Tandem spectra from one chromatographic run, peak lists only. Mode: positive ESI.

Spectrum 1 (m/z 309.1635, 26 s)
85.0283:21 95.0490:29 127.0724:274 136.0615:297 139.0724:999 151.0723:635 171.0985:198 183.0986:245 207.0647:20 268.1043:22 277.1375:22

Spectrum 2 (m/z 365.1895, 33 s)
139.0724:43 151.0723:999 152.0768:26 153.0880:129 165.0880:222 183.0985:359 195.0985:291 227.1245:131

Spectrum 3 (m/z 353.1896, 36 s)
81.0333:27 85.0282:33 95.0489:24 139.0724:999 151.0723:860 153.0545:34 153.0880:47 154.0624:20 163.0724:41 171.0986:183 179.0699:34 183.0986:399 195.0988:36 197.0806:21 289.1366:38 321.1632:24

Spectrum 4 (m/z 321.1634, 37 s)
95.0489:20 139.0723:395 151.0723:999 152.0770:24 153.0880:34 183.0985:580 257.0438:54 275.0545:30

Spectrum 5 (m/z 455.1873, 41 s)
204.9901:71 223.0011:43 239.0341:43 239.0884:999 240.0919:62 252.0686:37 257.0438:479 258.0475:36 273.0172:89 275.0546:311 280.0601:29 283.0597:49 327.0854:51 413.2659:62

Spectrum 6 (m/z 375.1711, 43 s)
161.0542:145 193.0805:65 205.0804:999 206.0833:40 237.1068:67 249.1065:119 375.1711:51

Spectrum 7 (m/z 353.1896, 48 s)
81.0698:27 95.0489:29 127.0724:35 139.0385:45 139.0724:999 151.0723:885 152.0759:27 153.0881:127 163.0726:24 165.0880:112 171.0985:178 179.0699:52 183.0986:466 195.0985:125 197.0805:30 289.1374:126 321.1627:36 330.0472:30

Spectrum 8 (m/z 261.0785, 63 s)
79.0541:191 95.0490:613 97.0283:897 107.0489:258 113.0595:115 119.0489:196 121.0282:161 135.0438:398 136.0519:240 137.0596:109 139.0387:999 153.0543:247 177.0906:181 179.0699:141 205.0855:164 221.0781:139 243.0654:105 261.0755:931

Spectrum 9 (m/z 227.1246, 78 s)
86.0962:24 151.0723:761 163.0722:25 165.0879:999 166.0924:32 167.0698:823 168.0733:51 183.0650:22 195.0985:261 197.1140:43 227.1222:32

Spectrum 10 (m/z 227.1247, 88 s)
84.0554:23 151.0723:834 165.0879:999 166.0923:29 167.0698:506 168.0735:27 195.0985:245 197.1142:44 227.1243:25

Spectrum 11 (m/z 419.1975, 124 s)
95.0491:21 121.0282:75 161.0539:82 193.0801:47 205.0805:845 206.0827:27 217.0806:21 237.1065:213 249.1066:999 250.1102:69 419.1994:122

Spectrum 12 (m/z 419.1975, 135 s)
121.0281:25 161.0539:68 193.0805:35 205.0804:680 206.0835:31 221.0780:64 237.1065:189 249.1065:999 250.1095:68 419.1980:134

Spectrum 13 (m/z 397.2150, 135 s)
95.0491:57 109.1010:39 121.0281:205 139.0724:302 141.0881:177 151.0723:999 153.0879:576 163.0722:70 165.0880:637 171.0982:72 181.0831:258 183.0986:816 195.0986:703 198.1122:49 215.1249:37 227.1244:182 333.1633:286 334.1657:50

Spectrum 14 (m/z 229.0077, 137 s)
62.9818:27 81.0697:26 86.0962:24 103.0152:167 104.9921:999 109.1009:22 121.0281:107 147.0049:518 167.0700:36 168.0733:116 179.0699:38 229.0078:419

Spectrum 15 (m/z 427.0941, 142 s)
103.0151:19 104.9921:111 121.0282:12 139.0727:6 147.0050:69 151.0723:28 166.0475:13 225.0219:10 229.0078:239 230.0111:11 265.1517:27 291.1130:31 292.1180:17 307.1619:11 324.1099:6 367.2613:11 383.1052:27 427.0945:999

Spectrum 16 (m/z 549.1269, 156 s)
183.0321:22 201.0430:45 209.0111:104 227.0221:999 228.0257:36 245.0327:372 249.0042:29 250.0384:66 379.0688:536 380.0722:46

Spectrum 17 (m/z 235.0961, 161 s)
81.0697:83 139.0726:177 146.0961:210 151.0726:190 161.0959:176 174.0669:86 175.0749:307 185.0594:149 189.0903:353 191.0698:430 192.1015:313 193.0490:114 195.0648:143 207.0645:233 217.0530:100 217.0853:950 218.0802:157 235.0941:999

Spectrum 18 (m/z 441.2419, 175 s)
139.0724:25 151.0723:274 153.0879:385 163.0721:25 165.0879:648 177.0878:25 181.0828:80 183.0985:396 195.0984:999 196.1018:44 215.1249:31 227.1245:226 239.1242:31 271.1508:28 298.1276:50 345.1631:151 377.1904:28 409.2152:49

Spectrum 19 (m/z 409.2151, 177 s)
86.0962:114 121.0282:24 132.9951:21 151.0723:269 153.0880:193 163.0723:34 165.0880:679 166.0924:25 179.0695:21 181.0835:21 183.0986:211 195.0985:999 196.1022:47 199.1801:37 227.1247:176 227.1732:21

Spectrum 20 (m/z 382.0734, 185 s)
130.0650:64 134.0597:186 139.0724:128 151.0723:64 153.0879:569 154.0927:63 158.0596:107 175.0864:68 183.0985:257 186.1484:62 206.0364:44 208.0331:42 240.1223:44 249.0415:54 251.0388:54 286.0219:121 287.0155:999 288.0187:75

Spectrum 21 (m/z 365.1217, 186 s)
97.0282:999 135.0074:246 151.0386:353 165.0543:107 177.0542:543 191.0336:95 195.0648:706 205.0491:110 206.0569:95 207.0647:248 233.0802:197 236.0886:107 251.0907:183 263.1722:94 303.0858:119 321.0960:370 347.1111:196 365.1263:819

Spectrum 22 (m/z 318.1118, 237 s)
211.0632:20 229.0743:28 236.0576:33 254.0691:127 272.0800:999 273.0836:62 277.0845:28 290.0905:288 295.0958:141

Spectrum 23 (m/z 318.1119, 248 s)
95.0489:21 185.0708:24 186.0742:39 213.1270:58 229.0736:26 236.0575:37 254.0691:105 272.0800:999 273.0834:63 277.0840:43 278.0494:47 290.0904:289 295.0956:194 299.0678:34 313.1065:25

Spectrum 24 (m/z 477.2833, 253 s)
67.0542:195 85.0646:946 95.0490:152 113.0595:702 123.0802:154 253.1584:128 281.1531:457 293.1893:127 299.1635:342 311.1998:472 329.2110:299 405.2411:269 423.2520:505 441.2622:935 442.2664:156 459.2732:663 460.2766:119 477.2903:999

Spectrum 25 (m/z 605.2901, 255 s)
84.0806:117 156.1016:40 168.1015:260 170.1171:49 196.0970:28 239.1750:36 249.1597:25 267.1698:999 268.1731:80 295.1645:931 296.1681:79 313.1745:37 323.1594:113 341.1697:31 587.2785:25 605.2836:96

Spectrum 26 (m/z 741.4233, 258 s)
100.1118:24 251.1361:39 252.1199:34 265.1059:17 279.1310:18 319.1982:39 365.2035:232 366.2066:21 376.2191:33 378.2351:22 417.2197:59 430.3029:27 474.2925:79 475.2959:16 492.3034:21 627.3551:75 655.3508:15 741.4229:999

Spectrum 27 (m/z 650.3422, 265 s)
231.0648:15 326.1378:92 327.1391:8 344.1481:48 380.1844:12 408.1786:10 439.2204:23 447.2261:17 464.2530:41 475.2215:11 492.2481:25 494.2550:8 536.2745:119 537.2769:17 546.2579:11 564.2684:29 632.3467:8 650.3430:999

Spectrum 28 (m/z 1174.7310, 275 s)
100.1118:32 212.1275:25 319.1980:25 365.2034:80 378.2350:121 460.2769:95 474.2923:33 478.2872:32 520.3088:25 559.3444:63 563.3394:108 634.3757:999 635.3788:136

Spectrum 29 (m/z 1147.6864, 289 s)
298.1428:24 435.2654:32 453.2734:52 463.2576:50 479.2523:145 565.3252:41 593.3199:999 594.3229:146 1044.6240:25 1147.6869:24

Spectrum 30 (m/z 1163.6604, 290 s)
224.1639:54 283.0733:31 296.1049:32 314.1165:37 364.1675:32 392.1617:62 410.1724:92 428.1830:42 495.2250:67 506.2297:536 507.2325:69 524.2405:124 535.2565:48 547.2563:103 591.2822:67 608.2864:250 609.2915:999 610.2944:146

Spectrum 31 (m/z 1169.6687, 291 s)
309.1088:126 337.1036:115 365.2035:115 422.1926:47 430.3023:25 450.1873:42 474.2925:148 479.2525:38 492.3029:39 501.2346:999 502.2376:121 519.2452:83 529.2294:156 577.3553:42 593.3204:113 615.3056:111 615.3862:39 1169.6700:767

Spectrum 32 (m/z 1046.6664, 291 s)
100.1119:53 212.1279:29 251.1361:52 252.1197:72 319.1980:28 365.2034:736 366.2069:50 376.2198:95 430.3028:146 474.2925:912 475.2956:103 492.3030:356 493.3065:42 547.1331:31 563.1643:71 577.3552:999 578.3584:136

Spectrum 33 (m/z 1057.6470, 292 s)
100.1119:47 212.1279:30 251.1360:58 252.1199:61 365.2035:656 366.2067:52 376.2196:101 430.3030:140 474.2926:873 475.2946:123 492.3032:299 493.3063:34 503.2828:554 504.2862:65 577.3553:932 578.3582:129 588.3351:999 589.3378:142

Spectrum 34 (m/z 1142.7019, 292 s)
365.2031:71 474.2922:99 492.3030:32 560.3403:25 577.3552:111 588.3344:999 589.3375:148

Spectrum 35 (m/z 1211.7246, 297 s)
560.3405:29 588.3347:999 589.3377:172 646.3760:563 647.3791:106

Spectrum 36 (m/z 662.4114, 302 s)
243.1098:10 319.1984:23 325.1362:9 338.2043:78 360.2248:24 378.2337:10 432.2453:14 439.2013:10 451.2875:13 495.2639:20 534.3251:15 548.3406:145 549.3455:24 558.3243:13 576.3345:21 630.3456:19 644.3613:9 662.4142:999

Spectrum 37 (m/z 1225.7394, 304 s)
574.3560:29 602.3499:999 603.3531:149 646.3755:290 647.3782:41

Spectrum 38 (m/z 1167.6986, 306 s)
560.3403:22 574.3556:25 588.3347:999 589.3378:123 602.3499:935 603.3530:126

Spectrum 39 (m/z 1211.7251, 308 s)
574.3558:28 576.3708:23 588.3347:636 589.3377:115 602.3500:999 603.3532:181 632.3600:312 633.3628:55 646.3756:268 647.3784:48

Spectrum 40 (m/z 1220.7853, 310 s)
157.0967:117 175.1072:70 194.1170:451 212.1275:82 271.1645:58 283.1643:55 340.2217:57 368.2538:116 453.3056:471 454.3087:61 481.3003:281 482.3033:39 539.3424:72 552.3754:167 580.3682:686 581.3713:117 624.3937:999 625.3966:173

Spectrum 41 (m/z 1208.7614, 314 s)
574.3553:30 601.4034:27 602.3499:999 603.3530:145 629.3960:584 630.3992:95

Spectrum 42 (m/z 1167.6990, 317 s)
574.3557:27 588.3349:994 589.3381:146 602.3502:999 603.3534:153

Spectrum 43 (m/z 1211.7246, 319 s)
574.3552:33 602.3500:999 603.3531:170 604.3622:37 614.3492:56 632.3596:939 633.3625:147

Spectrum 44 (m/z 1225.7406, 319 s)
574.3560:32 602.3500:999 603.3532:141 646.3754:154 647.3781:23

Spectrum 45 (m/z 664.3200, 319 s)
298.1427:31 326.1373:22 405.2161:186 406.2188:25 423.2270:149 424.2306:24 433.2105:101 446.2433:22 462.2375:90 480.2481:36 490.2312:35 495.2653:34 519.2841:73 537.2948:93 538.3027:20 576.3056:45 618.3151:999 619.3180:203

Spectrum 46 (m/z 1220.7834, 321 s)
86.0962:77 194.1171:312 212.1275:73 283.1644:45 326.2064:58 354.2006:45 368.2530:124 396.2479:58 439.2899:369 451.2902:62 467.2845:241 479.2849:60 497.2953:43 552.3744:255 580.3683:999 581.3715:103 606.3842:80 624.3937:197

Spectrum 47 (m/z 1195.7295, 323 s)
574.3548:32 588.3712:24 602.3497:999 603.3528:132 616.3640:769 617.3671:105

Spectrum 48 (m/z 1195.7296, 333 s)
574.3553:20 602.3500:999 603.3531:129 616.3644:553 617.3676:76

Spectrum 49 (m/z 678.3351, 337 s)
298.1429:40 326.1380:61 340.1891:21 419.2314:153 420.2328:23 437.2425:159 438.2443:21 447.2266:99 476.2528:89 494.2606:33 504.2480:39 533.2994:58 551.3107:75 590.3207:55 632.3307:999 633.3336:200

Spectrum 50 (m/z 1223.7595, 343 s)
360.2243:26 588.3718:21 616.3651:999 617.3680:143 630.3801:596 631.3834:95

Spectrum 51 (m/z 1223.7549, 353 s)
114.0546:39 175.1071:36 182.1170:36 194.1170:43 360.2243:29 453.3055:32 454.3084:35 481.3004:30 482.3034:33 597.4028:41 598.4063:29 608.3997:45 609.4022:75 610.4046:53 616.3649:999 617.3680:154 630.3801:677 631.3833:108

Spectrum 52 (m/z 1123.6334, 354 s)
340.1530:81 358.1638:24 368.1484:23 476.2535:34 490.2658:71 506.2639:21 508.2720:57 518.2629:23 604.3362:72 646.3462:999 647.3490:179 800.3483:413 801.3513:79 1123.6309:492

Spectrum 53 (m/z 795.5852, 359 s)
60.0445:619 95.0854:20 252.2674:20 264.2679:24 270.2786:32 282.2784:188 283.2828:22 300.2888:209 301.2926:23 306.2783:193 307.2819:21 318.2993:999 319.3026:115

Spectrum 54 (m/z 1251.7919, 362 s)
602.3870:24 616.4019:24 630.3806:926 631.3838:133 644.3958:999 645.3988:148

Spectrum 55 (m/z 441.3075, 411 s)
69.0698:53 81.0698:38 83.0854:25 95.0852:26 107.0854:19 109.1010:19 119.0854:29 121.1008:21 147.1162:19 165.0902:26 167.0788:925 168.0822:28 173.0959:35 423.2889:37 441.3075:999

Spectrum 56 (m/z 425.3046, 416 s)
57.0701:216 67.0542:173 69.0698:821 81.0697:580 83.0854:502 95.0854:697 107.0853:219 109.1010:403 123.1166:419 137.1322:195 173.0958:999 197.1322:242 213.1270:157 225.1269:278 243.1375:449 283.1689:158 407.2951:338 425.3077:610

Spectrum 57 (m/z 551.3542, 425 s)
86.0962:63 124.9995:34 135.0803:23 184.0729:823 185.0765:63 465.2446:22 551.3544:999

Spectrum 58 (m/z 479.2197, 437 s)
69.0698:23 81.0697:21 86.0963:42 95.0854:28 109.1010:20 306.2784:39 337.2723:20 353.2068:35 394.1673:298 395.1700:48 412.1785:999 413.1815:141 430.1891:116 431.1927:24 435.1944:448 436.1974:72 456.2051:59

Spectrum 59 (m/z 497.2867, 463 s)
81.0698:31 95.0854:25 104.1068:26 161.0208:44 170.1536:159 184.0732:59 219.0624:999 220.0661:49 240.0162:24 260.0886:49 284.0416:25 301.2130:201 302.2153:21 412.1410:31 446.1472:25 456.1675:84 474.1784:63 497.2814:682

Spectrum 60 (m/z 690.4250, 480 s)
86.0962:60 124.9996:21 184.0730:702 185.0767:20 210.1484:17 232.1305:27 336.1771:66 350.1926:112 463.2760:15 563.3293:43 577.3425:20 690.4265:999

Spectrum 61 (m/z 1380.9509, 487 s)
100.1118:243 200.1640:155 210.1483:999 211.1516:54 228.1588:456 229.1622:22 328.2107:159 428.2628:31 455.3101:71 555.3617:138 682.4601:538 683.4632:81

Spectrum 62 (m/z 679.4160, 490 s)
86.0963:67 124.9997:26 184.0731:782 185.0766:44 327.1928:34 336.0765:25 364.0697:30 375.1591:33 377.1748:102 412.1561:86 421.1407:30 438.1434:65 440.1891:28 442.2046:26 465.1311:254 609.2603:215 637.2926:63 679.4213:999

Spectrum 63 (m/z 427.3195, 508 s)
57.0701:202 69.0699:999 81.0698:220 83.0854:345 95.0854:220 97.0647:357 107.0853:174 109.0646:202 109.1011:163 123.1166:152 161.1321:151 173.1322:171 191.1064:173 267.1738:153 269.1895:150 349.2519:371 367.2621:391 409.3113:168

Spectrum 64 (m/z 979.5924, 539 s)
184.0730:12 203.0520:19 259.0780:23 306.2780:27 347.0938:27 365.1041:56 421.1302:32 537.3020:401 538.3053:63 699.3528:488 700.3561:93 817.5403:56 818.5425:17 979.5925:999

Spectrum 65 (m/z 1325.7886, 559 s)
412.1561:850 430.1675:320 465.1319:299 483.2071:358 484.2135:860 501.2166:538 502.2234:493 525.2404:331 596.2524:422 609.2970:765 650.3226:339 825.4466:654 841.4410:287 878.4856:554 894.4801:425 896.4958:999 897.4994:282 912.4913:488

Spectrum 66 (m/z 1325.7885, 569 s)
412.1560:878 430.1672:317 465.1309:316 467.2117:289 483.2066:316 484.2135:780 501.2165:516 502.2235:460 525.2408:326 596.2529:406 609.2972:708 650.3231:278 825.4465:582 841.4397:267 878.4852:519 894.4803:417 896.4963:999 912.4911:509

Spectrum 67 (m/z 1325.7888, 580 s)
412.1558:800 430.1671:343 465.1306:284 483.2062:339 484.2132:829 501.2166:608 502.2236:476 525.2400:348 596.2525:420 609.2968:735 650.3231:326 825.4465:616 841.4408:309 878.4854:510 894.4808:440 896.4962:999 897.4990:305 912.4915:559

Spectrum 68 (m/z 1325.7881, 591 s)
412.1558:719 430.1668:325 467.2113:240 483.2057:314 484.2133:720 501.2164:565 502.2232:438 525.2402:344 596.2523:390 609.2968:641 650.3228:296 825.4466:584 841.4404:315 878.4852:472 894.4810:411 896.4959:999 897.4982:236 912.4913:538

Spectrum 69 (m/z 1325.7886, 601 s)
412.1560:867 430.1671:322 465.1315:308 483.2058:307 484.2135:840 501.2166:541 502.2237:483 525.2402:360 596.2528:380 609.2971:618 650.3228:292 825.4470:562 841.4410:317 878.4849:491 894.4808:412 896.4961:999 897.4984:295 912.4916:588

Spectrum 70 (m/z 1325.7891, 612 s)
412.1560:868 430.1670:322 440.1877:248 465.1316:301 483.2068:329 484.2135:850 501.2169:535 502.2236:471 525.2404:361 596.2528:383 609.2971:656 650.3233:298 825.4465:565 841.4410:343 878.4857:479 894.4810:440 896.4965:999 912.4915:619

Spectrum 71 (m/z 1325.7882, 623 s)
412.1559:901 430.1666:345 465.1317:334 467.2115:265 483.2066:341 484.2135:842 501.2164:561 502.2237:569 525.2402:386 596.2525:415 609.2970:673 650.3228:298 825.4474:604 841.4407:379 878.4860:506 894.4816:410 896.4963:999 912.4914:620

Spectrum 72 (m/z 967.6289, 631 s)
67.0557:17 81.0715:28 85.0300:36 91.0407:28 95.0872:27 97.0302:24 109.1030:20 243.0826:17 339.2887:28 347.0937:52 365.1049:26 405.1359:82 523.3232:143 524.3262:22 685.3737:445 686.3761:89 805.5786:42 967.6235:999

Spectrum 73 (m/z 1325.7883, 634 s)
412.1560:932 430.1670:368 465.1313:325 483.2070:351 484.2135:911 501.2169:634 502.2236:612 525.2402:467 596.2531:450 609.2971:752 650.3232:340 825.4472:633 841.4403:451 878.4856:567 894.4815:441 896.4965:999 897.4991:265 912.4916:690

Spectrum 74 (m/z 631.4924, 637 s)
57.0701:44 306.1247:46 319.2237:70 362.1870:156 375.2489:46 418.2495:428 419.2534:75 474.3121:999 475.3152:203 530.3749:449 531.3790:110 586.4368:463 587.4413:120 631.4892:391

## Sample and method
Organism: Alternaria
MS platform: Q Exactive
Preparation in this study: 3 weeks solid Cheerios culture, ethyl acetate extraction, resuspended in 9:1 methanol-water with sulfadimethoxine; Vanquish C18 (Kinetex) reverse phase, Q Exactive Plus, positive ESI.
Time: 3 weeks
Material: fungal culture extract
Extract: ethyl acetate
Method: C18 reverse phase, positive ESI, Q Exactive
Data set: Chemical and Genetic Fungal Diversity
